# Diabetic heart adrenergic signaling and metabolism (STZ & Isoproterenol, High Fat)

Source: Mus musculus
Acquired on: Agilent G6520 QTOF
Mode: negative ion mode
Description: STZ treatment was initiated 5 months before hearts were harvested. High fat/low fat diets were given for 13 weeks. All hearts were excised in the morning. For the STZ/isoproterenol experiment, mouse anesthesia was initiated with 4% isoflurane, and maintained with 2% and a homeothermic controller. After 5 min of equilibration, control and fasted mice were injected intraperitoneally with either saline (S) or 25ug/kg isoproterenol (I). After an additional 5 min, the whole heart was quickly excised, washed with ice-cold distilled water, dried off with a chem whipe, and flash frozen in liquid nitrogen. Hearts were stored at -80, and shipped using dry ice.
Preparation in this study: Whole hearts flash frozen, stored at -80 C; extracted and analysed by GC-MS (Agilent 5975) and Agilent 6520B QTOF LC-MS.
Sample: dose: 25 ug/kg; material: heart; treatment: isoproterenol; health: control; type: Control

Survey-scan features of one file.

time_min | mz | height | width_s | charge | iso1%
10.37 | 777.528 | 7.9e2 | 28 | 1 | 73
10.39 | 247.029 | 2.7e3 | 24 | - | -
10.39 | 888.527 | 2.6e3 | 34 | - | -
10.39 | 272.783 | 2.1e3 | 17 | - | -
10.39 | 324.748 | 1.6e3 | 11 | - | -
10.39 | 247.104 | 1.2e3 | 10 | - | -
10.39 | 443.230 | 9.7e2 | 6 | - | -
10.39 | 257.911 | 8.7e2 | 11 | - | -
10.39 | 217.020 | 8.5e2 | 19 | - | -
10.41 | 232.108 | 4.1e3 | 5 | 1 | 15
10.41 | 926.489 | 3.5e3 | 24 | 1 | 51
10.41 | 312.894 | 2.0e3 | 8 | - | -
10.41 | 945.475 | 1.9e3 | 25 | 1 | 40
10.41 | 444.657 | 1.8e3 | 15 | - | -
10.41 | 210.831 | 1.8e3 | 18 | - | -
10.41 | 328.742 | 1.7e3 | 17 | - | -
10.41 | 502.613 | 1.6e3 | 16 | - | -
10.41 | 500.616 | 1.6e3 | 13 | - | -
10.41 | 560.569 | 1.5e3 | 15 | - | -
10.41 | 198.945 | 1.4e3 | 7 | - | -
10.41 | 562.568 | 1.3e3 | 16 | - | -
10.41 | 504.611 | 1.3e3 | 16 | - | -
10.41 | 336.078 | 1.2e3 | 9 | - | -
10.41 | 821.450 | 1.1e3 | 26 | - | -
10.41 | 384.701 | 1.1e3 | 16 | - | -
10.41 | 1044.400 | 9.9e2 | 22 | 1 | 53
10.41 | 122.065 | 9.6e2 | 15 | - | -
10.41 | 210.921 | 9.3e2 | 15 | - | -
10.41 | 220.056 | 8.4e2 | 8 | - | -
10.42 | 258.908 | 3.4e3 | 11 | 1 | 18
10.42 | 943.476 | 2.9e3 | 33 | - | -
10.42 | 442.659 | 1.6e3 | 16 | - | -
10.42 | 283.058 | 1.3e3 | 7 | - | -
10.42 | 846.458 | 1.1e3 | 13 | - | -
10.42 | 160.833 | 8.4e2 | 26 | - | -
10.44 | 127.036 | 2.8e3 | 8 | - | -
10.44 | 195.034 | 2.2e3 | 11 | - | -
10.44 | 395.083 | 2.1e3 | 10 | - | -
10.44 | 304.083 | 1.6e3 | 8 | - | -
10.44 | 160.054 | 1.5e3 | 6 | - | -
10.44 | 469.084 | 1.3e3 | 19 | - | -
10.44 | 822.442 | 1.1e3 | 27 | - | -
10.44 | 162.829 | 9.4e2 | 27 | - | -
10.44 | 988.446 | 8.1e2 | 21 | - | -
10.46 | 254.022 | 3.1e3 | 6 | - | -
10.46 | 401.142 | 1.0e3 | 6 | - | -
10.46 | 144.038 | 9.3e2 | 6 | - | -
10.47 | 269.966 | 1.5e3 | 8 | - | -
10.47 | 197.797 | 1.1e3 | 7 | - | -
10.47 | 288.972 | 1.1e3 | 18 | - | -
10.47 | 253.037 | 1.0e3 | 8 | - | -
10.49 | 270.964 | 4.2e3 | 6 | - | -
10.49 | 982.538 | 1.3e3 | 6 | - | -
10.49 | 205.003 | 9.8e2 | 10 | - | -
10.51 | 256.840 | 3.2e3 | 27 | - | -
10.51 | 258.837 | 2.9e3 | 27 | - | -
10.51 | 314.796 | 1.1e3 | 12 | - | -
10.51 | 316.793 | 1.0e3 | 7 | - | -
10.51 | 243.056 | 9.0e2 | 15 | - | -
10.52 | 362.801 | 1.1e3 | 21 | - | -
10.52 | 890.514 | 9.6e2 | 14 | 1 | 52
10.52 | 243.059 | 9.4e2 | 11 | - | -
10.52 | 503.154 | 8.2e2 | 11 | 1 | 52
10.54 | 200.879 | 2.2e3 | 37 | - | -
10.54 | 298.827 | 1.2e3 | 18 | - | -
10.54 | 404.789 | 9.6e2 | 11 | - | -
10.54 | 346.832 | 9.3e2 | 17 | - | -
10.54 | 468.762 | 8.2e2 | 23 | - | -
10.56 | 198.882 | 3.1e3 | 36 | - | -
10.56 | 238.874 | 2.6e3 | 37 | - | -
10.56 | 248.883 | 2.0e3 | 27 | - | -
10.56 | 167.031 | 1.3e3 | 13 | - | -
10.56 | 364.797 | 1.1e3 | 17 | - | -
10.56 | 296.829 | 8.6e2 | 19 | - | -
10.57 | 214.038 | 2.7e3 | 19 | - | -
10.57 | 286.878 | 2.5e3 | 27 | - | -
10.57 | 216.962 | 2.5e3 | 14 | - | -
10.57 | 294.891 | 2.3e3 | 23 | - | -
10.57 | 407.264 | 2.2e3 | 13 | - | -
10.57 | 162.951 | 1.6e3 | 34 | - | -
10.57 | 410.806 | 1.2e3 | 21 | - | -
10.57 | 180.997 | 9.6e2 | 7 | - | -
10.59 | 306.841 | 1.5e3 | 25 | - | -
10.59 | 392.839 | 9.7e2 | 15 | - | -
10.59 | 400.850 | 9.7e2 | 16 | - | -
10.59 | 274.915 | 8.6e2 | 11 | - | -
10.59 | 222.923 | 8.1e2 | 8 | - | -
10.61 | 150.991 | 3.4e3 | 13 | - | -
10.61 | 208.949 | 1.7e3 | 15 | - | -
10.61 | 222.002 | 1.5e3 | 16 | - | -
10.61 | 344.837 | 1.3e3 | 23 | - | -
10.61 | 232.990 | 1.3e3 | 20 | - | -
10.61 | 182.914 | 1.2e3 | 35 | - | -
10.61 | 334.882 | 9.7e2 | 34 | - | -
10.62 | 228.921 | 3.0e3 | 37 | - | -
10.62 | 352.847 | 1.9e3 | 27 | - | -
10.62 | 190.041 | 1.3e3 | 20 | - | -
10.62 | 256.950 | 1.3e3 | 12 | - | -
10.62 | 144.961 | 1.1e3 | 14 | - | -
10.62 | 72.988 | 8.3e2 | 12 | - | -
10.62 | 417.104 | 8.1e2 | 8 | - | -
10.62 | 408.266 | 7.9e2 | 11 | - | -
10.64 | 168.955 | 2.2e3 | 14 | - | -
10.64 | 190.983 | 2.1e3 | 15 | - | -
10.64 | 270.962 | 1.7e3 | 14 | - | -
10.64 | 397.058 | 1.1e3 | 10 | - | -
10.64 | 166.942 | 1.1e3 | 14 | - | -
10.64 | 260.832 | 9.5e2 | 24 | - | -
10.66 | 87.003 | 4.2e3 | 14 | - | -
10.66 | 304.844 | 2.4e3 | 35 | - | -
10.66 | 244.990 | 1.6e3 | 11 | - | -
10.66 | 206.982 | 1.1e3 | 13 | - | -
10.66 | 214.944 | 9.6e2 | 10 | - | -
10.66 | 397.062 | 9.2e2 | 9 | - | -
10.66 | 197.800 | 9.1e2 | 8 | - | -
10.67 | 293.021 | 3.4e3 | 9 | - | -
10.67 | 280.966 | 1.0e3 | 12 | - | -
10.69 | 130.044 | 1.5e3 | 8 | - | -
10.69 | 172.012 | 1.5e3 | 15 | - | -
10.69 | 168.998 | 9.4e2 | 15 | - | -
10.71 | 129.010 | 3.5e3 | 20 | - | -
10.71 | 143.043 | 2.0e3 | 14 | - | -
10.74 | 103.034 | 1.6e3 | 9 | - | -
10.76 | 200.051 | 3.5e3 | 6 | - | -
10.76 | 217.039 | 1.2e3 | 7 | - | -
10.76 | 135.036 | 8.8e2 | 13 | - | -
10.77 | 137.028 | 1.4e3 | 7 | - | -
10.77 | 278.059 | 9.7e2 | 6 | - | -
10.79 | 287.046 | 2.9e3 | 7 | - | -
10.79 | 180.917 | 2.6e3 | 44 | - | -
10.79 | 983.535 | 1.7e3 | 6 | - | -
10.79 | 195.035 | 9.3e2 | 11 | - | -
10.79 | 262.860 | 8.0e2 | 22 | - | -
10.81 | 383.099 | 3.0e3 | 19 | 1 | 20
10.81 | 907.501 | 1.3e3 | 76 | 1 | 65
10.81 | 405.138 | 1.1e3 | 34 | - | -
10.81 | 99.002 | 1.0e3 | 9 | - | -
10.81 | 198.950 | 8.9e2 | 9 | - | -
10.82 | 174.008 | 1.9e3 | 8 | - | -
10.82 | 302.043 | 1.4e3 | 12 | - | -
10.82 | 150.015 | 1.4e3 | 9 | - | -
10.82 | 134.039 | 1.1e3 | 25 | - | -
10.82 | 890.517 | 9.7e2 | 60 | - | -
10.82 | 288.874 | 8.9e2 | 22 | - | -
10.82 | 635.190 | 8.6e2 | 16 | - | -
10.82 | 168.069 | 8.5e2 | 10 | - | -
10.84 | 240.871 | 2.0e3 | 33 | - | -
10.84 | 156.949 | 1.0e3 | 12 | - | -
10.87 | 204.957 | 9.6e2 | 26 | - | -
10.87 | 302.121 | 8.4e2 | 9 | - | -
10.89 | 846.466 | 1.2e3 | 58 | - | -
10.89 | 138.934 | 9.3e2 | 23 | - | -
10.89 | 134.964 | 8.9e2 | 17 | - | -
10.89 | 140.925 | 8.7e2 | 11 | - | -
10.89 | 168.067 | 8.1e2 | 8 | - | -
10.91 | 878.562 | 1.4e3 | 13 | 1 | 56
10.92 | 160.052 | 1.8e3 | 9 | - | -
10.92 | 282.239 | 1.1e3 | 196 | - | -
10.94 | 316.107 | 3.1e3 | 11 | - | -
10.94 | 116.029 | 9.3e2 | 16 | - | -
10.96 | 321.068 | 4.0e3 | 11 | - | -
10.96 | 300.091 | 2.1e3 | 5 | - | -
10.96 | 298.030 | 2.0e3 | 10 | - | -
10.96 | 103.034 | 1.6e3 | 9 | - | -
10.96 | 558.345 | 1.6e3 | 12 | 1 | 40
10.96 | 262.057 | 1.3e3 | 4 | - | -
10.96 | 451.160 | 1.3e3 | 13 | - | -
10.96 | 225.080 | 1.2e3 | 11 | - | -
10.96 | 335.999 | 8.0e2 | 9 | - | -
10.97 | 549.155 | 4.0e3 | 7 | 1 | 27
10.97 | 244.089 | 3.8e3 | 10 | 1 | 14
10.97 | 437.181 | 2.7e3 | 6 | - | -
10.97 | 278.048 | 2.4e3 | 10 | - | -
10.97 | 444.186 | 2.1e3 | 8 | - | -
10.97 | 300.094 | 1.8e3 | 11 | - | -
10.97 | 334.009 | 1.0e3 | 10 | - | -
10.99 | 548.159 | 1.6e3 | 9 | - | -
10.99 | 304.052 | 1.4e3 | 15 | - | -
10.99 | 187.098 | 9.2e2 | 15 | - | -
11.00 | 304.055 | 1.5e3 | 9 | 1 | 27
11.00 | 300.023 | 1.1e3 | 10 | - | -
11.00 | 315.112 | 8.6e2 | 10 | - | -
11.00 | 172.068 | 8.6e2 | 6 | - | -
11.02 | 239.104 | 4.1e3 | 19 | - | -
11.02 | 400.038 | 1.3e3 | 16 | - | -
11.02 | 164.969 | 1.2e3 | 54 | - | -
11.04 | 844.499 | 8.7e2 | 28 | - | -
11.05 | 297.062 | 9.2e2 | 17 | - | -
11.05 | 773.488 | 7.9e2 | 58 | - | -
11.07 | 784.466 | 8.9e2 | 38 | 1 | 59
11.10 | 217.106 | 1.3e3 | 13 | - | -
11.10 | 240.869 | 1.1e3 | 5 | - | -
11.10 | 747.475 | 8.5e2 | 97 | - | -
11.15 | 185.984 | 3.4e3 | 10 | - | -
11.15 | 207.965 | 1.6e3 | 10 | - | -
11.15 | 421.210 | 1.3e3 | 58 | - | -
11.15 | 190.000 | 8.9e2 | 11 | - | -
11.17 | 187.982 | 1.3e3 | 9 | - | -
11.17 | 111.012 | 1.0e3 | 11 | - | -
11.20 | 832.550 | 8.7e2 | 82 | - | -
